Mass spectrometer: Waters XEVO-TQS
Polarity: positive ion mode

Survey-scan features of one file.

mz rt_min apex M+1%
97.694 6.81 4.9e7 -
97.630 6.81 4.7e7 -
214.887 6.81 4.5e7 -
98.270 6.81 4.2e7 -
214.695 6.81 4.1e7 -
215.015 6.81 4.1e7 -
214.951 6.81 4.1e7 -
138.809 6.81 3.8e7 -
139.001 6.81 3.7e7 -
215.143 6.81 3.6e7 -
167.435 6.81 3.5e7 -
138.873 6.81 3.4e7 -
139.129 6.81 3.1e7 -
138.617 6.81 2.9e7 -
139.257 6.81 2.9e7 -
98.334 6.81 2.3e7 -
167.499 6.81 2.1e7 -
138.489 6.81 2.0e7 -
84.949 6.81 1.8e7 -
326.882 6.81 1.8e7 -
100.192 6.81 1.6e7 -
99.999 6.81 1.5e7 -
99.743 6.81 1.5e7 -
100.256 6.81 1.5e7 -
328.995 6.81 1.4e7 -
81.427 6.81 1.4e7 -
385.918 6.81 1.3e7 -
101.985 6.81 1.3e7 -
255.806 6.85 8.3e7 -
255.678 6.85 7.8e7 -
255.549 6.85 7.0e7 -
126.385 6.85 4.4e7 -
214.823 6.85 4.2e7 -
214.759 6.85 4.1e7 -
215.079 6.85 3.8e7 -
139.065 6.85 3.6e7 -
138.681 6.85 3.2e7 -
139.193 6.85 3.2e7 -
138.937 6.85 3.2e7 -
138.745 6.85 3.1e7 -
256.382 6.85 2.3e7 -
215.271 6.85 2.2e7 -
344.811 6.85 1.8e7 -
344.939 6.85 1.5e7 -
81.491 6.85 1.3e7 -
126.321 6.88 9.6e7 -
256.190 6.88 7.1e7 -
256.254 6.88 5.5e7 -
849.894 6.98 9.7e7 -
850.342 6.98 9.6e7 -
850.278 6.98 9.6e7 -
850.214 6.98 9.4e7 -
850.150 6.98 8.3e7 -
847.909 6.98 8.3e7 -
850.022 6.98 8.1e7 -
145.469 7.09 4.3e7 -
654.567 7.15 3.3e7 -
423.951 7.22 8.2e7 -
423.887 7.22 8.2e7 -
423.823 7.22 8.1e7 -
424.079 7.22 7.2e7 -
423.566 7.22 6.5e7 -
424.207 7.22 5.9e7 -
424.271 7.22 4.9e7 -
424.335 7.22 3.8e7 -
458.589 7.26 1.0e8 -
253.628 7.26 1.0e8 -
254.205 7.26 9.8e7 -
253.564 7.26 9.1e7 -
253.500 7.26 7.9e7 -
254.269 7.26 7.8e7 -
423.759 7.26 7.4e7 -
254.333 7.26 6.6e7 -
424.143 7.26 6.3e7 -
253.436 7.26 5.4e7 -
252.412 7.26 5.4e7 -
658.472 7.26 5.2e7 -
658.536 7.26 5.2e7 -
658.664 7.26 4.8e7 -
363.444 7.26 4.3e7 -
252.476 7.26 4.1e7 -
363.508 7.26 4.0e7 -
614.297 7.29 5.5e7 -
658.600 7.29 5.5e7 -
658.280 7.29 5.4e7 -
614.361 7.29 5.3e7 -
658.408 7.29 5.2e7 -
658.344 7.29 5.2e7 -
614.489 7.29 5.1e7 -
614.425 7.29 5.1e7 -
614.169 7.29 5.1e7 -
614.553 7.29 4.9e7 -
614.233 7.29 4.9e7 -
614.617 7.29 4.8e7 -
658.152 7.29 4.8e7 -
614.105 7.29 4.8e7 -
422.222 7.29 4.7e7 -
614.681 7.29 4.6e7 -
658.088 7.29 4.5e7 -
658.216 7.29 4.4e7 -
658.728 7.29 4.3e7 -
658.024 7.29 4.1e7 -
422.286 7.29 4.0e7 -
423.374 7.29 3.8e7 -
658.792 7.29 3.7e7 -
526.328 7.32 8.4e7 -
424.015 7.32 7.3e7 -
421.838 7.32 7.2e7 -
421.902 7.32 7.1e7 -
421.774 7.32 7.0e7 -
423.630 7.32 7.0e7 -
526.264 7.32 7.0e7 -
423.695 7.32 6.8e7 -
422.030 7.32 6.7e7 -
421.710 7.32 6.6e7 -
526.200 7.32 6.6e7 -
422.094 7.32 6.5e7 -
526.136 7.32 6.2e7 -
423.502 7.32 6.0e7 -
422.158 7.32 5.6e7 -
423.438 7.32 4.9e7 -
526.712 7.32 4.9e7 -
526.392 7.36 7.9e7 -
526.456 7.36 7.4e7 -
526.520 7.36 7.3e7 -
482.215 7.36 7.1e7 -
482.279 7.36 7.0e7 -
482.471 7.36 6.8e7 -
482.343 7.36 6.6e7 -
526.584 7.36 6.6e7 -
482.407 7.36 6.6e7 -
526.072 7.36 6.3e7 -
482.151 7.36 6.2e7 -
482.535 7.36 6.1e7 -
421.518 7.36 6.1e7 -
421.454 7.36 6.1e7 -
526.648 7.36 5.8e7 -
421.966 7.39 6.8e7 -
421.646 7.39 6.7e7 -
421.582 7.39 6.4e7 -
421.390 7.39 5.2e7 -
716.796 7.39 5.0e7 -
716.860 7.39 4.4e7 -
760.842 7.39 4.3e7 -
717.180 7.39 4.0e7 -
421.325 7.39 3.9e7 -
717.308 7.39 3.9e7 -
717.244 7.39 3.8e7 -
716.924 7.39 3.8e7 -
717.052 7.39 3.8e7 -
672.685 7.43 7.2e7 -
672.749 7.43 5.9e7 -
672.813 7.43 5.8e7 -
672.877 7.43 5.0e7 -
673.069 7.43 4.2e7 -
717.116 7.43 4.0e7 -
673.453 7.43 4.0e7 -
673.325 7.43 3.9e7 -
717.500 7.43 3.9e7 -
716.988 7.43 3.8e7 -
673.197 7.43 3.8e7 -
717.372 7.43 3.8e7 -
672.941 7.43 3.8e7 -
628.894 7.46 4.4e7 -
671.917 7.46 3.2e7 -
584.526 7.49 1.1e8 -
584.206 7.49 1.0e8 -
584.142 7.49 1.0e8 -
584.590 7.49 9.7e7 -
628.446 7.49 9.6e7 -
584.078 7.49 9.4e7 -
628.318 7.49 9.3e7 -
584.654 7.49 9.2e7 -
628.574 7.49 8.9e7 -
584.718 7.49 8.3e7 -
628.638 7.49 8.0e7 -
628.062 7.49 7.7e7 -
628.702 7.49 7.6e7 -
584.782 7.49 6.6e7 -
583.950 7.49 6.2e7 -
628.766 7.49 6.1e7 -
584.910 7.49 5.1e7 -
584.846 7.49 5.0e7 -
628.830 7.49 5.0e7 -
585.358 7.49 4.3e7 -
627.933 7.49 4.3e7 -
585.166 7.49 4.2e7 -
628.958 7.49 4.1e7 -
585.230 7.49 4.0e7 -
629.086 7.49 4.0e7 -
539.966 7.53 7.8e7 -
584.014 7.53 7.4e7 -
540.862 7.53 5.0e7 -
540.606 7.56 1.0e8 -
496.365 7.56 9.7e7 -
540.670 7.56 9.7e7 -
540.093 7.56 9.6e7 -
496.429 7.56 9.4e7 -
496.173 7.56 9.3e7 -
540.030 7.56 9.2e7 -
496.301 7.56 9.1e7 -
496.236 7.56 9.0e7 -
496.493 7.56 8.9e7 -
496.557 7.56 8.8e7 -
496.108 7.56 8.3e7 -
496.621 7.56 7.8e7 -
540.734 7.56 7.5e7 -
495.980 7.56 6.8e7 -
540.798 7.56 6.3e7 -
496.685 7.56 6.2e7 -
539.901 7.56 5.9e7 -
495.916 7.56 5.6e7 -
774.414 7.56 4.9e7 -
774.542 7.56 4.6e7 -
774.606 7.56 4.4e7 -
496.044 7.60 7.7e7 -
730.560 7.60 5.3e7 -
730.368 7.60 5.1e7 -
730.624 7.60 5.0e7 -
730.496 7.60 4.9e7 -
730.240 7.60 4.8e7 -
730.176 7.60 4.4e7 -
686.578 7.63 7.5e7 -
686.514 7.63 6.7e7 -
686.385 7.63 6.6e7 -
686.642 7.63 6.4e7 -
686.450 7.63 6.3e7 -
686.321 7.63 6.2e7 -
686.193 7.63 6.2e7 -
686.258 7.63 6.0e7 -
686.129 7.63 5.4e7 -
452.251 7.63 4.5e7 -
452.443 7.63 4.2e7 -
642.467 7.66 8.4e7 -
642.531 7.66 8.1e7 -
642.403 7.66 8.0e7 -
642.211 7.66 8.0e7 -
642.338 7.66 7.9e7 -
642.595 7.66 7.6e7 -
642.659 7.66 7.6e7 -
642.274 7.66 7.5e7 -
642.146 7.66 7.3e7 -
642.723 7.66 6.7e7 -
642.082 7.66 6.0e7 -
642.018 7.66 5.0e7 -
598.547 7.70 8.8e7 -
598.419 7.70 8.6e7 -
598.483 7.70 8.4e7 -
598.355 7.70 8.4e7 -
598.227 7.70 8.3e7 -
598.291 7.70 8.0e7 -
598.163 7.70 7.8e7 -
598.099 7.70 7.5e7 -
598.611 7.70 7.5e7 -
598.675 7.70 6.9e7 -
598.035 7.70 6.0e7 -
598.739 7.70 6.0e7 -
598.803 7.70 4.8e7 -
597.971 7.70 4.4e7 -
598.867 7.70 4.0e7 -
832.673 7.70 2.9e7 -
554.371 7.73 7.9e7 -
554.435 7.73 7.7e7 -
554.307 7.73 7.7e7 -
554.243 7.73 7.7e7 -
554.179 7.73 7.4e7 -
554.499 7.73 7.3e7 -
554.563 7.73 6.9e7 -
554.115 7.73 6.5e7 -
554.627 7.73 6.4e7 -
554.051 7.73 6.0e7 -
554.691 7.73 5.9e7 -
553.987 7.73 4.7e7 -
554.755 7.73 4.6e7 -
788.755 7.73 3.7e7 -
788.691 7.73 3.5e7 -
744.709 7.77 4.6e7 -
744.773 7.77 3.6e7 -
744.837 7.77 3.3e7 -
510.514 7.80 5.2e7 -
510.194 7.80 4.9e7 -
510.322 7.80 4.8e7 -
510.450 7.80 4.8e7 -
510.130 7.80 4.7e7 -
510.578 7.80 4.7e7 -
510.386 7.80 4.6e7 -
510.258 7.80 4.5e7 -
510.066 7.80 4.5e7 -
510.642 7.80 4.5e7 -
510.002 7.80 3.6e7 -
700.918 7.80 3.3e7 -
254.333 7.83 6.7e7 -
700.726 7.83 4.7e7 -
700.790 7.83 3.8e7 -
700.854 7.83 3.5e7 -
700.022 7.87 4.1e7 -
252.476 7.87 3.8e7 -
657.832 7.87 3.1e7 -
612.440 7.90 5.9e7 -
612.376 7.90 5.8e7 -
612.504 7.90 5.7e7 -
612.120 7.90 5.4e7 -
612.248 7.90 5.4e7 -
612.312 7.90 5.3e7 -
612.568 7.90 5.2e7 -
612.184 7.90 5.0e7 -
612.632 7.90 4.5e7 -
612.696 7.90 4.4e7 -
612.056 7.90 4.3e7 -
612.760 7.90 3.8e7 -
611.992 7.94 3.4e7 -
568.328 7.97 4.5e7 -
568.392 7.97 4.4e7 -
568.520 7.97 4.3e7 -
568.264 7.97 4.2e7 -
568.200 7.97 4.1e7 -
568.456 7.97 3.9e7 -
568.584 7.97 3.9e7 -
568.136 7.97 3.7e7 -
424.207 7.97 3.5e7 -
422.222 7.97 2.9e7 -
568.072 8.00 3.7e7 -
252.412 8.04 5.1e7 -
716.860 8.04 2.9e7 -
253.436 8.07 5.4e7 -
254.397 8.07 3.7e7 -
279.306 8.11 3.9e7 -
571.977 8.11 2.9e7 -
278.858 8.14 5.7e7 -
278.986 8.14 5.7e7 -
278.922 8.14 5.7e7 -
279.114 8.14 5.2e7 -
171.918 8.14 4.5e7 -
672.813 8.14 3.0e7 -
278.730 8.17 5.2e7 -
278.794 8.17 5.1e7 -
279.178 8.17 4.9e7 -
172.110 8.17 4.4e7 -
279.242 8.17 4.4e7 -
278.666 8.17 4.4e7 -
171.725 8.17 4.0e7 -
278.602 8.17 3.8e7 -
805.336 8.17 3.8e7 -
848.870 8.17 3.7e7 -
699.958 8.17 3.7e7 -
805.272 8.17 3.5e7 -
760.906 8.17 3.4e7 -
278.538 8.17 3.3e7 -
804.952 8.17 3.3e7 -
571.721 8.17 3.2e7 -
804.888 8.17 3.1e7 -
655.719 8.17 2.9e7 -
655.655 8.17 2.9e7 -
279.050 8.21 6.0e7 -
655.271 8.21 5.5e7 -
655.335 8.21 5.3e7 -
171.982 8.21 4.7e7 -
171.790 8.21 4.4e7 -
172.174 8.21 4.4e7 -
848.806 8.21 4.1e7 -
171.661 8.21 4.0e7 -
849.254 8.21 3.8e7 -
847.973 8.21 3.8e7 -
172.238 8.21 3.8e7 -
849.574 8.21 3.6e7 -
655.463 8.21 3.6e7 -
849.638 8.21 3.6e7 -
761.162 8.21 3.6e7 -
849.702 8.21 3.5e7 -
571.657 8.21 3.2e7 -
849.062 8.21 3.1e7 -
362.291 8.24 1.0e8 -
363.315 8.24 9.7e7 -
362.419 8.24 9.6e7 -
362.355 8.24 8.6e7 -
358.321 8.24 5.5e7 -
172.046 8.24 4.7e7 -
100.128 8.24 4.6e7 -
655.399 8.24 4.1e7 -
99.807 8.24 4.1e7 -
654.503 8.24 4.0e7 -
171.597 8.24 4.0e7 -
849.446 8.24 3.9e7 -
99.935 8.24 3.9e7 -
849.510 8.24 3.8e7 -
849.382 8.24 3.7e7 -
761.226 8.24 3.7e7 -
99.743 8.24 3.6e7 -
327.138 8.24 3.6e7 -
849.318 8.24 3.5e7 -
171.533 8.24 3.4e7 -
326.946 8.24 3.3e7 -
761.418 8.24 3.1e7 -
362.483 8.28 1.0e8 -
363.379 8.28 7.0e7 -
761.354 8.28 3.5e7 -
761.098 8.28 3.5e7 -
717.116 8.28 3.4e7 -
499.502 8.31 4.6e7 -
832.224 8.34 1.0e8 -
